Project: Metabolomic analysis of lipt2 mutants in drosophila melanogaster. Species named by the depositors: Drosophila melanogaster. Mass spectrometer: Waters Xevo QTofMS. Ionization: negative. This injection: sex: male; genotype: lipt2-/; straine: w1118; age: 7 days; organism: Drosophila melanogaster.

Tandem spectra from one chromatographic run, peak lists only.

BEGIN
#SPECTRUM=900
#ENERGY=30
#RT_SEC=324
#m/z (Th)	INTENSITY (%)
59.014	13
71.018	8
78.958	7
92.929	6
96.970	9
108.902	8
112.044	4
133.049	16
134.047	100
135.048	9
141.020	5
217.000	7
302.069	8
323.031	6
END

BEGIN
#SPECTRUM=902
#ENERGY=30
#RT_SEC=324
#m/z (Th)	INTENSITY (%)
59.016	10
71.016	6
92.927	4
108.905	7
127.003	4
133.047	5
134.048	100
135.050	8
141.018	8
156.988	8
217.010	7
302.061	9
304.059	4
323.019	4
END

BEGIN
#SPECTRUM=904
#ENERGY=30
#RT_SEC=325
#m/z (Th)	INTENSITY (%)
59.017	17
71.012	7
92.936	4
94.924	4
96.971	4
108.904	6
133.049	8
134.046	100
141.015	7
156.988	8
216.996	6
266.097	4
302.060	12
323.023	4
END

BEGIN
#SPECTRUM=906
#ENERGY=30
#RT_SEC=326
#m/z (Th)	INTENSITY (%)
59.017	18
71.016	7
92.931	5
96.968	6
108.900	5
110.898	7
133.049	12
134.046	100
135.047	10
141.015	7
156.991	5
216.997	6
266.087	5
302.063	13
END

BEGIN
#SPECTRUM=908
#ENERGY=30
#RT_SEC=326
#m/z (Th)	INTENSITY (%)
59.016	18
94.935	4
100.931	4
102.960	4
107.033	4
108.909	8
116.972	4
133.045	10
134.044	100
134.882	4
141.017	7
156.986	8
266.083	8
302.071	11
END

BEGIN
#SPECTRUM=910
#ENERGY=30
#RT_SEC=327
#m/z (Th)	INTENSITY (%)
59.014	21
71.015	7
86.063	5
92.941	5
108.905	12
110.903	7
112.045	6
133.053	9
134.045	100
135.046	10
141.021	10
156.991	6
217.009	8
302.074	10
END

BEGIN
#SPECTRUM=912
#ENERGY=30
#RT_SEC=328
#m/z (Th)	INTENSITY (%)
59.018	34
72.946	7
92.934	10
108.907	9
112.043	15
116.974	13
118.922	9
132.950	12
134.045	100
135.047	13
141.011	10
156.995	9
217.007	17
302.067	12
END

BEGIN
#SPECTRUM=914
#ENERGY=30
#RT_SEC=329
#m/z (Th)	INTENSITY (%)
59.016	69
71.021	21
72.944	13
92.930	21
94.927	23
108.903	21
126.996	13
134.048	100
134.894	13
156.992	26
162.840	13
173.010	13
197.029	13
217.006	25
END

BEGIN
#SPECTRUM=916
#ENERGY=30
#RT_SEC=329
#m/z (Th)	INTENSITY (%)
59.015	71
92.929	43
100.932	29
108.899	43
110.901	29
116.927	29
116.970	34
118.920	33
127.003	29
134.046	100
141.009	62
142.977	33
156.990	40
217.001	38
END

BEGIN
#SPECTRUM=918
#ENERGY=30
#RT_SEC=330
#m/z (Th)	INTENSITY (%)
59.015	100
72.946	20
87.006	20
92.935	20
100.931	37
108.905	32
110.905	28
116.937	22
116.969	28
118.924	24
134.046	72
141.018	22
156.987	28
217.001	44
END

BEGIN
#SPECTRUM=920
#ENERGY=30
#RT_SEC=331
#m/z (Th)	INTENSITY (%)
59.015	100
92.931	32
94.925	32
100.937	38
108.903	64
112.042	32
126.998	45
134.043	45
141.015	36
158.990	38
162.841	32
168.833	32
173.009	38
175.001	32
END

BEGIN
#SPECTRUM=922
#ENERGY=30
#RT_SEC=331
#m/z (Th)	INTENSITY (%)
59.014	100
92.929	79
94.925	37
108.905	42
110.899	47
112.037	41
112.984	26
116.911	16
141.016	68
142.982	26
156.987	25
160.844	21
192.953	36
217.003	47
END
